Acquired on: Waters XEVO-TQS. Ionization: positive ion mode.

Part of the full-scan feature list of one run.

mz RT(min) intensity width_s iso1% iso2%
537.613 10.95 2.0e7 110 - -
537.549 10.95 1.9e7 96 - -
268.050 10.95 1.7e7 26 - -
537.805 10.97 1.9e7 115 - -
535.437 10.99 2.5e7 184 - -
268.370 10.99 1.6e7 11 - -
609.817 11.02 8.8e7 174 - -
612.953 11.02 2.0e7 158 - -
834.802 11.02 1.7e7 26 - -
834.674 11.02 1.7e7 20 - -
536.013 11.04 4.4e7 167 - -
535.565 11.04 3.8e7 162 - -
536.845 11.04 2.6e7 167 - -
834.546 11.04 1.6e7 41 - -
402.291 11.06 1.7e7 44 - -
611.417 11.08 4.4e7 171 - -
536.589 11.09 2.5e7 160 - -
538.254 11.09 1.7e7 46 - -
402.099 11.09 1.6e7 11 - -
535.821 11.11 4.5e7 146 - -
402.227 11.11 1.6e7 14 - -
760.875 11.13 1.5e7 39 - -
610.841 11.15 5.3e7 183 - -
536.333 11.18 3.3e7 160 - -
761.003 11.18 1.7e7 29 - -
537.742 11.20 1.9e7 104 - -
268.114 11.20 1.7e7 13 - -
268.306 11.20 1.7e7 19 - -
612.441 11.22 2.6e7 187 - -
537.293 11.22 1.9e7 139 - -
538.126 11.22 1.9e7 114 - -
612.697 11.24 2.0e7 155 - -
613.273 11.24 1.7e7 37 - -
536.077 11.27 4.6e7 168 - -
268.242 11.29 2.0e7 65 - -
485.700 11.29 1.6e7 10 - -
536.973 11.32 2.8e7 158 - -
537.998 11.34 1.9e7 113 - -
535.949 11.36 4.8e7 156 - -
541.902 11.39 1.6e7 10 - -
402.163 11.39 1.6e7 13 - -
268.050 11.48 1.6e7 8 - -
538.190 11.55 1.7e7 61 - -
402.355 11.57 1.5e7 38 - -
457.663 11.64 1.8e7 16 - -
326.305 11.66 1.5e7 29 - -
239.754 11.69 1.6e7 16 - -
326.241 12.26 1.7e7 37 - -
402.355 12.29 1.6e7 66 - -
268.050 12.40 1.6e7 28 - -
268.434 12.45 1.5e7 47 - -
239.754 12.58 1.7e7 38 - -
268.306 13.09 1.6e7 71 - -
760.811 13.14 1.6e7 66 - -
488.005 13.19 1.6e7 28 - -
181.047 13.37 1.7e7 83 - -
140.329 13.53 2.1e7 140 - -
139.497 13.69 1.8e7 107 - -
760.875 13.72 1.6e7 127 - -
326.498 14.53 1.6e7 61 - -
